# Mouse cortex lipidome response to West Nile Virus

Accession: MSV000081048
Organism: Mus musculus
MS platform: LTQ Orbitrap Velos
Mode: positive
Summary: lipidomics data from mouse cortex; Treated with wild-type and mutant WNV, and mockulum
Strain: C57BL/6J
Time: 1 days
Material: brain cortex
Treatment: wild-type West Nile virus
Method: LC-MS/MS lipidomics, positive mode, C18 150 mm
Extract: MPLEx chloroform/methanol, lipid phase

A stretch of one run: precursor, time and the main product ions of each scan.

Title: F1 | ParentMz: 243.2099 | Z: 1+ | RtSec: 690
M/Z|rel. int.
173.0476|100
159.1242|51
161.1099|43
201.2573|40
187.1693|39
131.0823|36
215.1736|26
145.0403|26
147.1067|26
175.1011|19
121.0616|18
225.0880|11
123.1649|9
226.2154|9
215.9427|8
133.1009|8
199.1260|7
149.0935|5
119.0428|5
169.1767|4

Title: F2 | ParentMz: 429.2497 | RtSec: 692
M/Z|rel. int.
98.9841|100
208.9526|52
359.0279|39
341.0171|28
149.0446|12
318.9214|10
233.0832|7

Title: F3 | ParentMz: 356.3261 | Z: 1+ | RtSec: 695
M/Z|rel. int.
318.2872|100
311.2455|98
339.1582|75
338.2828|73
240.2326|20
227.1616|20
321.2258|20
269.0858|19
267.0409|17
299.1230|17
268.2173|16
251.1683|15
297.6737|14
320.2490|13
222.1676|11
313.1623|10
256.0941|10
296.1401|10
326.2502|8
339.9776|8
233.2814|8
170.9523|8

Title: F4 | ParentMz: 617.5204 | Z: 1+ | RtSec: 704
M/Z|rel. int.
600.4445|100
599.4346|95
559.3691|79
532.0136|39
320.3278|36
608.7137|34
519.4464|34
581.4411|32
477.4464|29
489.4437|29
457.3654|27
515.3417|27
533.0937|25
579.9310|22
541.3805|22
554.2677|21
574.2039|21
205.0134|19
528.1653|17
582.2701|17
215.1092|17
359.9490|16

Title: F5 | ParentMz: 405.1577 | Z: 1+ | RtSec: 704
M/Z|rel. int.
349.0956|100
293.0334|28
320.2556|10
175.0150|8
386.1600|5
387.1631|4
119.0257|4
231.0774|3
141.1271|3

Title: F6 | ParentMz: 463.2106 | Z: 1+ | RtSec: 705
M/Z|rel. int.
463.2176|100
128.9531|66
164.9201|29
233.0823|9
184.1322|7
208.9739|7
346.2396|6
181.0347|6
162.1502|6
328.7285|6
283.3115|6
387.2255|6
455.4580|6
155.8357|5
287.9297|5
124.8516|5
94.0526|5
332.9058|5

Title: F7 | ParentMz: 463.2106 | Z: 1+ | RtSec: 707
M/Z|rel. int.
446.1820|100
445.3016|24
418.4220|17
431.3050|6
407.1841|5
358.2849|5
164.9669|5
365.2140|5
427.0222|4
400.3164|4
315.2304|4
403.1439|4
377.4367|3
197.0610|3
378.0897|3
380.3647|3
320.2803|3

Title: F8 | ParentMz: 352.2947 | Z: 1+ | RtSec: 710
M/Z|rel. int.
294.2603|100
335.2417|99
334.3205|57
292.1580|21
296.1573|21
289.2282|20
206.0342|18
271.2096|16
310.2875|14
130.9955|13
222.1529|13
278.2130|12
307.2801|11
316.2617|11
220.1201|10
123.0308|10
125.0217|10
311.0289|9
190.1823|9
319.0681|8
309.0132|8
138.9919|8

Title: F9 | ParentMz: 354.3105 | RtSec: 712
M/Z|rel. int.
318.2098|100
103.0884|15
266.9873|13
175.2050|10
336.2149|9
337.2824|5
291.2392|4
319.2864|3

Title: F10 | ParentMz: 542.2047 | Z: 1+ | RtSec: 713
M/Z|rel. int.
184.0731|100
313.1193|18
469.1166|15
128.9535|10
198.0537|8
264.2711|7
164.9191|7
133.0849|6
413.0473|5
147.0059|4
450.9385|4
336.9392|4
390.6729|4
249.9719|4
97.0411|4
104.9293|4
318.9494|4
92.9337|4
318.9719|3
157.1041|3

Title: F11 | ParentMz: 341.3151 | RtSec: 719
M/Z|rel. int.
296.1950|100
323.1483|30
324.2878|12
278.2296|7
251.2156|7
324.9813|5
269.1694|4
305.1243|4

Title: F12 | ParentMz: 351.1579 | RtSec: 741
M/Z|rel. int.
277.0213|100
333.1380|12
334.3358|9
295.0784|5

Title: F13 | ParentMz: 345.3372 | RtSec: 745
M/Z|rel. int.
246.1450|100
313.2242|88
172.1330|35
298.2138|24
322.9332|17
255.7790|16
281.2596|15
286.3284|13
286.8192|12
304.7173|12
116.0482|12
233.2768|11

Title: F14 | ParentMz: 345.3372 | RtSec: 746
M/Z|rel. int.
282.2378|100
281.3288|32
327.3046|31
280.2941|13
345.3417|10
246.3023|10
313.2146|9
172.0456|8
298.2010|6
232.1815|4
309.2494|4
155.1582|3

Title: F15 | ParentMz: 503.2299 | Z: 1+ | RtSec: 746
M/Z|rel. int.
503.2311|100
217.0982|53
447.1686|49
353.1867|17
429.2190|4
297.1238|4
371.1986|3
315.1353|3
165.0307|3
135.1167|2
431.2017|2

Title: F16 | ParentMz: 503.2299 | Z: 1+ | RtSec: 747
M/Z|rel. int.
447.1974|100
485.2962|17
476.2880|10
217.0187|10
353.1861|10
486.2827|7
458.3068|4

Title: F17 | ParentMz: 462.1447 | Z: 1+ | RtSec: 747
M/Z|rel. int.
164.9202|100
359.0288|9
127.8632|6
326.7070|6
349.1469|5
458.1652|5
308.6653|5
316.2108|5
265.9361|5
436.4759|5
365.0893|5
272.0751|4

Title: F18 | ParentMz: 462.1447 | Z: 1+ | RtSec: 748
M/Z|rel. int.
445.0891|100
444.2270|16
164.9192|13
417.2180|11
399.3167|8
446.1674|8
301.1759|5
418.0766|4
430.3629|4
314.1716|3

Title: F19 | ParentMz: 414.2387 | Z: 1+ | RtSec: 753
M/Z|rel. int.
396.2330|100
369.1972|90
336.1537|60
352.1634|43
354.1507|39
397.1782|31
351.2804|29
313.1206|27
269.2082|20
270.2234|14
395.4588|13
322.1068|12
314.1740|9
358.2479|9
329.2455|8
185.0862|7
318.2436|6
356.2283|6
255.2164|6
337.1457|5
355.1205|5
214.1914|5

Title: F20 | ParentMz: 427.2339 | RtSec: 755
M/Z|rel. int.
269.1313|100
342.1999|31
287.1595|22
129.0207|17
409.2259|9
111.0436|4

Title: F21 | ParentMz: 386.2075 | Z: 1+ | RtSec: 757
M/Z|rel. int.
369.1244|100
313.0514|56
368.4542|21
314.1691|17
341.1443|6

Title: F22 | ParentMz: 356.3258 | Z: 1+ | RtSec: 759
M/Z|rel. int.
311.2242|100
318.2263|56
338.2502|49
284.2450|27
339.1562|25
296.3012|19
324.3830|17
283.2371|16
271.1929|14
322.1145|12
282.1381|11
155.1464|11
238.2111|9
299.1122|7
256.1311|7
186.0988|7
339.9334|7
292.1311|6
321.1072|6
199.9272|6
265.2601|5
287.0006|5

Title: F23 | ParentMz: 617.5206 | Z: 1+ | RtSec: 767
M/Z|rel. int.
599.4404|100
320.3244|81
600.3796|50
581.6211|39
601.1339|15
437.2236|15
608.8836|14
519.3766|13
582.7292|10
397.3458|10
398.3349|9
532.5677|8
511.2905|8
328.7384|7
559.2499|7
287.0238|7
385.2782|7
530.4344|7
407.0678|7
590.2899|6
383.3155|6
349.1172|6

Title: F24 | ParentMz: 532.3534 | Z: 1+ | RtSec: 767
M/Z|rel. int.
375.1711|100
431.2338|80
487.2961|28
532.3540|4
319.1088|4

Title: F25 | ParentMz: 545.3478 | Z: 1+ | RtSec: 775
M/Z|rel. int.
527.2493|100
481.4188|31
528.1616|30
447.1761|26
485.2650|24
472.4572|20
320.3047|17
482.1942|17
526.2826|16
445.1153|14
483.3278|11
242.7312|11
513.4596|11
265.0958|10
255.2172|9
484.2356|9
299.0699|9
450.7565|9
465.1866|9
377.2769|8
185.0304|8
458.3075|8

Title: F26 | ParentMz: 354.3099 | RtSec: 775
M/Z|rel. int.
175.0607|100
336.2806|97
103.0383|85
337.2772|81
318.3180|64
267.0296|60
309.2693|34
298.2399|14
296.3380|14
322.2426|10
319.2831|7
323.0366|7
339.0684|7
253.2116|7
170.0592|6
131.9714|6
121.1044|6
280.3062|5
264.1986|5
101.0783|5
205.9728|5
255.9605|5

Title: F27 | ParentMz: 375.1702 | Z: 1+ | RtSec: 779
M/Z|rel. int.
319.1087|100
375.1710|54
263.0461|49

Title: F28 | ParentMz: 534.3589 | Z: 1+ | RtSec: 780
M/Z|rel. int.
433.2402|100
377.1773|97
376.1744|85
489.3025|43
432.2367|43
375.1718|17
534.3585|8
488.3008|5
321.1155|4

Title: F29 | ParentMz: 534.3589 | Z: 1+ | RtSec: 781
M/Z|rel. int.
489.2565|100
433.1961|18
488.3534|18
432.2278|9
489.9394|4

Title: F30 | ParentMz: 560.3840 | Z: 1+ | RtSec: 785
M/Z|rel. int.
516.3555|100
543.3056|74
544.4058|59
488.4240|49
476.2958|38
501.6817|25
552.3784|21
263.1036|14
473.3223|14
515.3845|12
351.1777|12
551.7733|12
498.4139|12
461.1124|11
531.1198|11
489.7040|9
343.2276|8
504.2314|8
377.3177|8
326.8712|7
404.9545|7
403.2796|7

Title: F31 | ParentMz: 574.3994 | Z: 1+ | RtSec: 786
M/Z|rel. int.
487.3695|100
529.3677|46
556.4303|43
533.2522|18
516.3452|17
362.3022|15
565.7666|12
489.1797|10
531.1411|10
403.3671|9
514.4156|9
389.4344|8
413.3531|7
153.0891|7
431.2213|6
233.0571|6
277.0682|6
492.3299|6
542.4060|6
476.3999|6
336.1948|5
539.7010|5

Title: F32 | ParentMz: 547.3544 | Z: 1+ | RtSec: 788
M/Z|rel. int.
487.3369|100
530.4715|23
486.1142|18
484.2556|12
538.4651|11
488.2641|9
309.2686|7
475.3513|7
489.3160|7
529.4056|6
539.2542|6
504.3014|6
432.0372|5
407.3430|4
241.0989|4
449.0128|3

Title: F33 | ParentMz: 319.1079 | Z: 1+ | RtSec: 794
M/Z|rel. int.
264.0252|100
262.9592|34

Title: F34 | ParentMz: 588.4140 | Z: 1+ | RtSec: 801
M/Z|rel. int.
571.3580|100
570.4948|63
531.2355|46
543.2663|39
553.0859|35
569.4394|18
457.3692|17
548.2725|11
487.3241|9
575.2708|9
547.2050|9
525.3448|8
527.3152|8
498.3700|7
546.3003|7
454.7953|7
529.3201|6
537.7291|6
533.2026|6
350.2137|6
447.2497|6
507.3401|4

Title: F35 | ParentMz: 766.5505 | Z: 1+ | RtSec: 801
M/Z|rel. int.
375.1712|100
431.2336|41
133.0856|20
291.2315|17
247.2053|10
319.1093|9
487.2963|5
147.0802|4
121.0648|4
177.1125|4

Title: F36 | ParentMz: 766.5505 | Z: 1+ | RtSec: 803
M/Z|rel. int.
487.2779|100
431.1672|23
749.4568|21
375.1660|5
280.1381|3

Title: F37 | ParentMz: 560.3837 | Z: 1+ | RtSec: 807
M/Z|rel. int.
515.4083|100
487.3134|36
542.4448|32
524.4791|19
424.3952|14
497.4073|13
358.3283|13
227.1408|10
435.2762|9
395.2640|9
510.2761|8
405.3235|8
388.3292|7
482.0703|7
403.3100|7
431.2081|7
305.1406|7
321.1901|7
253.1294|6
486.2328|5
275.0442|4
203.2017|4

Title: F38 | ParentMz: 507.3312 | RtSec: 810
M/Z|rel. int.
465.3823|100
395.4429|88
489.5138|76
339.1780|64
302.0884|54
211.2608|28
447.1322|25

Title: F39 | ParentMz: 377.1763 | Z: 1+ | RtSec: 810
M/Z|rel. int.
321.1146|100
377.1771|62
265.0516|41
320.1119|36
264.0493|32
263.0460|9

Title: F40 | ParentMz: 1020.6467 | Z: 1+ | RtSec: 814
M/Z|rel. int.
532.3477|100
1002.4771|87
533.3573|79
531.2994|44
1003.2377|29
935.1555|28
1012.6364|25
936.5786|22
958.5422|22
933.6414|21
534.2485|20
726.9047|18
670.4343|18
941.0026|15
717.5836|15
918.3385|15
674.4170|15
596.3146|14
675.7291|13
962.5725|11
686.2471|10
924.3243|10

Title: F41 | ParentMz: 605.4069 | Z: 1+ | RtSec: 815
M/Z|rel. int.
547.4721|100
265.2807|31
267.2673|21
549.1727|20
546.3102|19
587.5109|18
545.2614|11
531.4906|10
570.3020|8
588.4619|7
247.2990|7
529.3677|7
527.3663|4
255.0770|3
324.2099|3
251.0851|3
220.9290|3
391.1328|3
488.1453|3
560.5264|3
577.4758|3
562.3013|3

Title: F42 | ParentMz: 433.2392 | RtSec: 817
M/Z|rel. int.
98.9841|100
244.9970|19
147.1166|15
210.9497|12
377.0900|10
208.9528|8
321.0282|7
223.0512|4
377.1779|4

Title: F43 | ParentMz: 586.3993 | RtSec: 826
M/Z|rel. int.
569.4530|100
526.3183|38
487.3367|34
568.4510|21
523.3960|13
547.1232|9
577.8144|8
530.2723|7
525.3423|7
545.3731|6
431.4851|6
528.4290|6
551.4589|5
411.2978|5
570.4206|4
527.4631|4
541.5624|4
488.3947|4
531.3356|4
445.3911|3
567.2095|3

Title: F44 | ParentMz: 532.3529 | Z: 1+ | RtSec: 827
M/Z|rel. int.
376.1744|100
432.2370|95
375.1712|50
488.2996|37
431.2335|24
487.2991|3

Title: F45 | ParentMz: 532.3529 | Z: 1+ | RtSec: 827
M/Z|rel. int.
488.2892|100
432.2318|21
487.3531|12
431.2401|5

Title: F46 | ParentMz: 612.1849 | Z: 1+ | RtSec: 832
M/Z|rel. int.
357.0664|100
355.0688|64
356.0704|37
221.0837|33
184.0730|25
279.1135|24
149.0449|21
299.0618|20
285.0073|19
287.0039|18
255.2309|15
539.1036|13
223.0499|13
281.0504|12
223.0773|12
417.0335|12
301.0573|12
286.0091|12
185.0770|9
402.9797|9
222.0844|8
215.1443|8

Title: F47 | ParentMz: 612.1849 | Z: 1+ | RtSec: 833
M/Z|rel. int.
595.0850|100
357.0492|58
356.0103|22
354.9800|15
579.2021|12
371.1919|8
556.0784|5
568.1771|5
358.1156|4
552.2006|4
509.2693|4
409.0396|4
471.9184|4
283.0016|4
531.8901|3
576.6195|3
526.6138|3

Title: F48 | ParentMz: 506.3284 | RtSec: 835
M/Z|rel. int.
433.2401|100
377.1773|71
489.3021|51
376.1741|45
432.2365|26
375.1762|7
488.2540|6
343.6632|4
335.8629|3

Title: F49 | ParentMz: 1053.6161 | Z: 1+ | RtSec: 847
M/Z|rel. int.
1036.6118|100
994.4260|67
998.0398|58
999.3569|51
1035.4878|50
585.3920|40
765.4268|39
753.2313|30
1052.0627|28
350.1693|27
407.3390|21
554.7383|20
839.3114|17
213.0255|16
861.9241|13
461.7621|10
639.5718|4

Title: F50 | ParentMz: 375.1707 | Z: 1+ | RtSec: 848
M/Z|rel. int.
319.1088|100
375.1712|54
263.0462|49

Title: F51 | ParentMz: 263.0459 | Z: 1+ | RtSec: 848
M/Z|rel. int.
245.2741|100
189.1787|21
151.1168|20
173.8016|15
149.1077|13
219.1656|13
137.0949|12
180.9229|8
221.1746|8
122.0749|6
235.1214|5
192.9794|4
163.0938|4
137.8486|3
106.9895|3
183.1668|3

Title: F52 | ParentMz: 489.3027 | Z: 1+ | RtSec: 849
M/Z|rel. int.
377.1776|100
376.1744|61
320.1122|16
433.2402|16
321.1154|13
375.1728|6
319.1082|5

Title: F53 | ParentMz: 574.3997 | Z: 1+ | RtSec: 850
M/Z|rel. int.
487.4044|100
389.3605|62
529.4029|53
556.3832|33
431.2582|21
433.2897|11
335.2604|10
533.3474|10
424.4413|7
557.4349|6
403.1959|6
511.3315|6
388.1958|5
488.3173|5
555.4139|5
376.8159|5
530.3427|5
391.3714|5
532.5428|4
415.4304|4
503.8064|3
307.1572|3

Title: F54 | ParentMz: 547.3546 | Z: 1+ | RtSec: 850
M/Z|rel. int.
184.0724|100
186.0774|56
185.0769|53
263.0435|31
431.2203|23
376.1709|21
495.3651|20
432.2360|18
353.7424|17
532.8524|16
449.1911|16
526.9877|15
97.0919|14
268.7778|14

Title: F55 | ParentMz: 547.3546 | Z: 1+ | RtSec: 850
M/Z|rel. int.
530.3495|100
547.3536|71
529.3139|63
487.2591|57
488.3594|46
184.1540|22
186.0379|17
515.3810|11
465.2928|8
185.1125|7
502.1527|7
403.2722|5
512.2920|5
187.0001|5
505.3132|4
416.2998|4
485.9911|3
524.2774|3

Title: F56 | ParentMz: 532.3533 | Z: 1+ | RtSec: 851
M/Z|rel. int.
375.1713|100
431.2339|80
487.2963|28
532.3539|5
319.1086|4

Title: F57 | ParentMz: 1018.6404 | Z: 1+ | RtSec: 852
M/Z|rel. int.
532.2636|100
531.2596|98
431.2196|11
235.2712|6
536.4907|6
554.6597|6
289.1437|6
98.1280|6
603.5184|6
546.8594|6
171.7920|6
237.1771|5
426.8974|5
432.8501|5
112.9034|5
102.0087|5

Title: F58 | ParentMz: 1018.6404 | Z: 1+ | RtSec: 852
M/Z|rel. int.
531.2531|100
532.2416|94
862.3673|6
533.4014|4
1000.6329|4

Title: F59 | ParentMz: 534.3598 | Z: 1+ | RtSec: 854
M/Z|rel. int.
377.1771|100
378.1795|87
434.2423|70
433.2400|44
376.1737|38
490.3038|21
375.1619|8
432.2360|5
321.1140|4
320.1117|4
322.1194|3

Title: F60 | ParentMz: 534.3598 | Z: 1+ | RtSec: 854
M/Z|rel. int.
490.2776|100
489.3144|21
434.2858|15
433.1964|12

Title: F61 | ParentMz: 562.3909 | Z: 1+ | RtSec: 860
M/Z|rel. int.
544.3446|100
499.4466|91
487.4059|71
362.2694|66
517.4423|50
553.7343|35
519.6033|35
502.3649|32
488.4119|26
477.3497|25
489.4015|24
481.2220|20
545.2773|19
525.5161|19
526.4901|18
371.2410|18
400.3919|18
201.1317|16
394.2714|16
475.1989|16
505.2029|15
435.4715|13

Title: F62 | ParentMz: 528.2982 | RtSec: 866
M/Z|rel. int.
510.2331|100
387.2197|95
441.1147|40
363.1657|39
455.1951|38
181.9276|32
385.1477|31
271.2595|20
469.1167|17
442.5316|17
513.1798|13
181.0384|5

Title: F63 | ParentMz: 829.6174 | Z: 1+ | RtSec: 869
M/Z|rel. int.
812.7615|100
532.4182|88
811.5952|55
545.3566|53
770.3838|51
673.6436|47
644.5991|45
510.1920|37
479.3689|35
769.4312|33
509.2409|32
719.0692|31
595.3033|27
383.2265|27
567.2800|27
786.6727|24
742.5681|24
755.5093|23
466.3243|21
473.1337|19
642.4737|13
321.3544|12
